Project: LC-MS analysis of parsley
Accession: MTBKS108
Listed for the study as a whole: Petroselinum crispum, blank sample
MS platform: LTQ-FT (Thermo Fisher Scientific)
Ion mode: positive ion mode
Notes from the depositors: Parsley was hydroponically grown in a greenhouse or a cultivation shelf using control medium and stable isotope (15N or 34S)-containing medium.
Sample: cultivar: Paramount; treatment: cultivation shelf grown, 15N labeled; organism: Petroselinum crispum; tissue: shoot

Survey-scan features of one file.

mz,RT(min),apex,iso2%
533.016,71.29,1.9e4,-
475.056,71.29,1.5e4,-
218.053,71.32,1.2e5,-
372.543,71.32,1.1e5,-
452.065,71.32,6.2e4,-
202.026,71.32,4.8e4,-
460.051,71.32,2.5e4,-
560.086,71.32,2.2e4,-
218.053,71.39,1.1e5,-
364.557,71.39,2.7e4,-
715.329,71.43,4.5e4,6
474.171,71.43,3.2e4,-
582.192,71.43,2.5e4,-
730.284,71.43,2.5e4,10
574.206,71.43,2.2e4,-
497.310,71.46,8.5e4,3
353.268,71.46,8.2e4,-
699.355,71.46,2.8e4,7
285.036,71.46,2.6e4,-
515.321,71.46,2.2e4,-
218.053,71.50,1.0e5,-
341.251,71.87,1.5e4,-
324.208,71.96,1.5e4,-
587.245,72.06,1.4e4,-
418.223,72.19,8.6e4,-
387.173,72.19,1.8e4,13
432.239,72.23,7.0e4,2
409.163,72.23,3.0e4,-
209.081,72.23,1.7e4,-
471.250,72.23,1.7e4,-
489.229,72.23,1.6e4,-
249.206,72.36,9.8e4,-
271.188,72.40,4.0e4,-
307.227,72.53,2.4e4,-
487.290,72.65,1.2e5,2
509.272,72.65,8.4e4,-
514.251,72.65,4.0e4,-
540.203,72.65,3.1e4,8
990.601,72.65,2.2e4,18
995.555,72.68,3.6e4,14
1011.530,72.72,1.8e4,-
491.300,72.76,2.8e4,-
694.400,72.79,6.4e4,-
353.268,72.79,3.1e4,-
515.321,72.79,2.1e4,-
677.373,72.83,5.1e4,-
699.355,72.86,2.1e4,-
715.329,72.86,2.1e4,-
613.877,72.86,1.7e4,-
929.450,72.90,3.5e4,15
526.173,72.90,1.9e4,-
480.420,72.90,1.5e4,-
843.091,72.93,2.3e4,-
581.557,72.93,2.3e4,-
613.864,72.93,2.3e4,-
517.716,72.93,2.2e4,-
519.210,72.93,2.1e4,-
552.480,72.93,2.0e4,-
690.590,72.93,2.0e4,-
614.736,72.93,1.9e4,-
962.239,72.93,1.8e4,-
562.070,72.93,1.8e4,-
649.973,72.93,1.7e4,-
516.973,72.93,1.7e4,-
599.375,72.93,1.5e4,-
650.176,72.96,4.1e4,-
613.852,72.96,2.3e4,-
581.545,72.96,2.1e4,-
562.949,72.96,2.0e4,-
552.469,72.96,1.9e4,-
649.960,72.96,1.8e4,-
750.200,72.96,1.8e4,-
1120.605,72.96,1.8e4,-
612.644,72.96,1.8e4,-
524.137,72.96,1.7e4,-
595.060,72.96,1.6e4,-
1124.104,72.96,1.6e4,-
747.086,72.96,1.6e4,-
677.017,72.96,1.6e4,-
254.294,72.96,1.5e4,-
967.411,72.96,1.5e4,-
959.674,72.96,1.4e4,-
649.409,72.96,1.4e4,-
599.391,72.99,5.6e4,7
532.124,72.99,3.5e4,-
690.576,72.99,2.0e4,-
526.158,72.99,1.6e4,-
251.886,72.99,1.6e4,-
561.194,72.99,1.5e4,-
613.842,73.03,2.4e4,-
581.536,73.03,2.1e4,-
964.818,73.03,2.1e4,-
552.461,73.03,2.0e4,-
526.151,73.03,2.0e4,-
649.949,73.03,2.0e4,-
690.566,73.03,1.9e4,-
251.887,73.03,1.7e4,-
480.399,73.03,1.6e4,-
605.089,73.09,2.4e4,-
251.890,73.09,1.4e4,-
513.253,73.12,2.9e4,-
261.175,73.27,2.3e4,-
365.318,73.30,1.6e4,-
477.274,73.34,7.3e4,-
262.178,73.59,1.7e4,-
1072.097,73.63,1.7e4,-
521.342,73.76,5.8e4,3
504.317,73.76,4.5e4,2
325.238,73.76,3.9e4,-
525.247,73.76,2.1e4,-
487.291,73.76,1.7e4,-
387.181,73.93,2.5e4,-
341.251,73.93,1.8e4,-
327.272,74.11,2.3e4,-
324.207,74.21,1.6e4,-
341.251,74.68,2.2e4,-
1072.348,74.77,1.5e4,-
645.249,74.93,6.8e4,5
492.612,74.97,1.8e4,-
750.196,75.01,1.4e4,-
311.222,75.06,2.3e4,-
615.141,75.06,2.1e4,-
355.580,75.06,1.7e4,-
203.034,75.09,5.1e4,-
469.621,75.09,4.7e4,-
599.139,75.09,1.5e4,-
573.176,75.13,1.1e5,5
479.605,75.13,2.2e4,-
355.078,75.17,5.7e4,-
599.638,75.17,5.0e4,-
479.593,75.17,2.0e4,-
477.108,75.17,1.9e4,-
622.635,75.17,1.8e4,-
478.607,75.23,9.9e4,-
621.738,75.23,4.2e4,-
584.161,75.23,3.5e4,-
764.779,75.23,2.5e4,-
673.102,75.23,2.4e4,-
286.084,75.23,2.1e4,-
678.175,75.26,2.9e4,-
813.232,75.26,2.3e4,-
716.305,75.26,2.3e4,-
473.041,75.26,1.9e4,-
445.046,75.26,1.8e4,-
221.167,75.30,3.6e4,-
517.186,75.34,1.3e5,3
767.211,75.34,4.9e4,-
751.237,75.34,3.0e4,-
323.128,75.34,1.7e4,-
711.245,75.34,1.5e4,-
512.273,75.42,2.0e4,-
471.247,75.42,2.0e4,-
343.267,75.54,1.7e4,-
253.086,75.58,3.7e4,-
449.254,75.58,1.5e4,-
615.405,75.62,8.7e4,5
599.410,75.62,1.9e4,-
499.327,75.67,3.8e4,-
355.285,75.67,3.6e4,-
679.390,75.71,1.2e5,4
696.417,75.71,9.2e4,4
661.380,75.71,5.7e4,4
717.347,75.71,2.1e4,-
402.358,75.79,5.1e4,-
222.170,75.87,6.9e4,-
293.211,75.87,1.5e4,-
441.325,75.99,1.0e5,2
715.274,76.19,3.1e4,9
591.222,76.23,6.5e4,3
187.182,76.36,2.3e4,-
341.251,76.40,2.2e4,-
187.182,76.45,5.1e4,-
253.086,76.45,2.2e4,-
187.182,76.54,5.7e4,-
327.009,76.62,1.7e4,79
187.182,76.67,5.7e4,-
529.278,76.75,5.1e4,2
524.323,76.75,2.8e4,-
545.252,76.80,6.4e4,4
327.272,76.80,2.8e4,-
696.417,77.24,3.5e4,4
679.391,77.24,1.9e4,-
506.333,77.28,6.3e4,-
549.374,77.28,6.2e4,3
327.253,77.28,3.8e4,-
527.263,77.28,1.7e4,9
471.295,77.32,6.8e4,2
489.306,77.32,1.4e4,-
194.094,77.36,4.9e4,-
209.117,77.45,3.8e4,-
327.272,77.45,3.0e4,-
194.094,77.50,7.1e4,-
1113.788,77.58,5.0e4,-
194.093,77.58,1.7e4,-
1114.467,77.67,6.2e4,-
1114.216,77.67,3.6e4,-
1127.764,77.67,2.4e4,-
1113.539,77.67,1.9e4,-
1124.272,77.67,1.7e4,20
1127.514,77.67,1.7e4,-
1113.964,77.67,1.5e4,-
1128.013,77.72,4.0e4,-
337.274,77.94,4.5e4,-
479.279,77.94,3.1e4,-
478.294,77.98,4.9e4,-
957.577,77.98,1.6e4,9
397.179,78.11,4.4e4,3
599.392,78.11,1.9e4,10
381.204,78.15,5.3e4,-
441.275,78.27,2.2e4,-
327.272,78.45,3.4e4,-
193.123,78.45,1.4e4,-
485.288,78.50,5.1e4,1
341.251,78.50,2.6e4,-
435.275,78.55,3.3e4,-
193.122,78.80,9.4e4,-
331.285,78.84,1.1e5,1
693.347,78.84,8.7e4,3
475.327,78.84,8.5e4,-
677.373,78.84,5.5e4,3
493.338,78.84,5.5e4,-
708.303,78.84,2.1e4,8
295.227,78.84,1.6e4,-
330.264,78.84,1.5e4,-
343.267,79.05,2.2e4,-
358.369,79.23,4.0e4,-
287.191,79.23,2.5e4,-
478.294,79.32,7.1e4,6
957.578,79.32,4.6e4,5
341.251,79.59,2.9e4,3
343.267,79.59,2.5e4,-
599.410,79.63,1.1e5,5
374.363,79.84,2.5e4,-
469.357,79.89,4.1e4,3
341.251,80.19,3.1e4,-
537.305,80.41,2.3e4,-
497.312,80.46,1.3e5,2
532.349,80.46,1.2e5,2
353.269,80.46,9.2e4,1
553.279,80.46,5.7e4,4
515.323,80.46,1.5e4,-
327.233,80.50,2.2e4,-
201.198,80.50,1.7e4,-
341.251,80.55,3.3e4,-
672.418,80.68,9.6e4,4
331.285,80.68,3.6e4,-
493.338,80.68,1.8e4,-
201.198,80.73,6.3e4,-
655.392,80.73,6.1e4,3
341.251,80.73,3.1e4,-
693.348,80.73,3.0e4,3
677.374,80.73,2.3e4,-
520.342,81.04,5.0e4,9
521.323,81.09,3.5e4,5
204.102,81.39,2.8e4,-
341.251,81.47,6.3e4,-
324.208,81.55,2.5e4,-
430.390,81.55,2.3e4,-
327.272,81.58,1.0e5,2
204.102,81.58,6.0e4,-
455.291,81.58,4.6e4,-
607.167,81.58,1.8e4,-
651.157,81.62,1.1e5,4
663.455,81.62,7.0e4,7
643.588,81.62,4.3e4,5
666.605,81.62,3.8e4,6
193.086,81.62,2.8e4,-
532.349,81.62,2.8e4,-
515.323,81.62,2.7e4,-
639.557,81.62,1.5e4,-
537.305,81.62,1.5e4,-
353.269,81.66,8.4e4,-
633.416,81.66,5.6e4,6
553.279,81.66,1.5e4,-
343.267,81.70,3.9e4,-
599.411,81.70,2.9e4,7
483.322,81.73,9.2e4,-
866.455,81.73,1.6e4,-
323.128,81.81,3.3e4,-
247.183,81.81,1.7e4,-
247.183,81.97,3.6e4,-
1147.298,82.24,2.1e4,-
456.245,82.32,2.2e4,-
464.302,82.32,1.6e4,-
271.097,82.37,7.2e4,-
203.034,82.41,1.6e4,-
528.183,82.45,1.9e4,-
251.201,82.49,5.9e4,-
903.463,82.49,1.9e4,12
269.212,82.49,1.9e4,-
919.434,82.49,1.8e4,32
859.412,82.53,3.8e4,36
433.250,82.53,3.3e4,-
953.595,82.56,8.9e4,10
390.265,82.56,1.6e4,-
521.323,82.60,8.7e4,4
395.221,82.60,8.3e4,-
767.454,82.60,1.9e4,-
599.317,82.60,1.6e4,-
411.195,82.64,6.1e4,4
1041.674,82.64,6.0e4,10
371.223,82.64,5.1e4,18
353.212,82.64,3.0e4,12
404.281,82.64,2.5e4,-
289.207,82.75,3.6e4,-
797.343,82.75,2.1e4,11
1145.965,82.92,4.7e4,-
535.198,83.01,1.8e4,-
277.217,83.27,6.0e4,-
455.243,83.27,5.0e4,-
464.302,83.27,2.3e4,-
450.286,83.32,1.1e5,2
434.263,83.32,3.9e4,-
251.201,83.32,1.6e4,-
887.546,83.36,9.9e4,6
454.294,83.40,6.8e4,5
909.578,83.40,6.5e4,5
455.280,83.44,4.3e4,3
341.252,83.70,3.7e4,-
443.302,83.93,2.8e4,-
523.281,84.07,8.2e4,-
481.307,84.26,3.6e4,-
341.251,84.45,2.7e4,-
1083.069,84.64,2.8e4,-
1082.320,84.89,1.5e4,-
1082.819,85.13,3.9e4,-
1083.320,85.13,1.9e4,-
1082.569,85.46,2.7e4,-
534.365,85.60,4.6e4,2
499.328,85.60,3.4e4,-
355.285,85.60,2.4e4,-
555.294,85.60,2.3e4,-
233.045,85.73,2.3e4,-
327.272,85.78,6.4e4,-
481.306,85.87,1.1e5,1
233.045,85.87,4.8e4,-
301.107,85.91,1.1e5,-
341.251,86.20,2.1e4,-
497.338,86.25,6.6e4,2
395.244,86.25,4.5e4,-
441.286,86.25,2.4e4,-
458.313,86.29,1.9e4,-
636.441,86.53,1.8e4,-
293.211,86.82,3.0e4,-
453.615,86.82,2.9e4,-
695.205,86.82,1.9e4,-
568.146,86.86,4.6e4,-
560.160,86.86,4.1e4,-
911.372,86.86,4.0e4,11
534.365,86.90,2.0e4,-
284.201,86.98,7.6e4,2
467.331,86.98,3.5e4,-
727.509,86.98,3.3e4,11
544.379,86.98,3.1e4,6
503.353,87.02,3.1e4,5
526.369,87.02,2.1e4,-
636.441,87.27,2.0e4,5
327.272,87.50,6.6e4,-
440.360,87.60,1.5e4,-
327.272,87.65,6.7e4,-
423.333,87.65,2.0e4,-
357.243,87.78,3.3e4,-
557.458,87.83,3.0e4,3
279.232,87.87,9.5e4,1
547.318,87.91,7.8e4,2
581.324,87.91,3.0e4,3
341.252,87.91,1.9e4,-
733.522,88.00,2.2e4,9
523.235,88.10,2.9e4,-
327.079,88.33,2.8e4,-
497.324,88.67,5.0e4,5
993.674,88.71,1.3e5,6
277.144,88.71,6.9e4,-
658.420,88.75,8.1e4,3
496.342,88.75,8.0e4,8
679.350,88.75,6.1e4,3
507.324,88.75,5.4e4,-
605.372,88.75,5.4e4,2
623.383,88.75,4.8e4,4
361.214,88.75,1.5e4,-
535.296,88.79,2.8e4,-
663.377,88.79,2.0e4,-
547.319,89.58,1.6e4,-
282.280,89.62,1.9e4,-
341.252,89.75,1.5e4,-
510.366,89.80,1.4e4,-
295.227,90.19,2.4e4,-
217.159,90.19,1.5e4,-
373.178,90.24,1.2e5,5
235.170,90.24,7.7e4,-
352.249,90.24,6.9e4,-
357.204,90.24,6.3e4,-
419.292,90.24,5.3e4,-
691.421,90.24,2.9e4,5
366.265,90.24,2.8e4,-
277.217,90.32,1.6e4,-
726.446,90.58,3.4e4,5
747.376,90.58,1.7e4,5
282.280,90.81,3.3e4,-
429.336,90.85,1.6e4,-
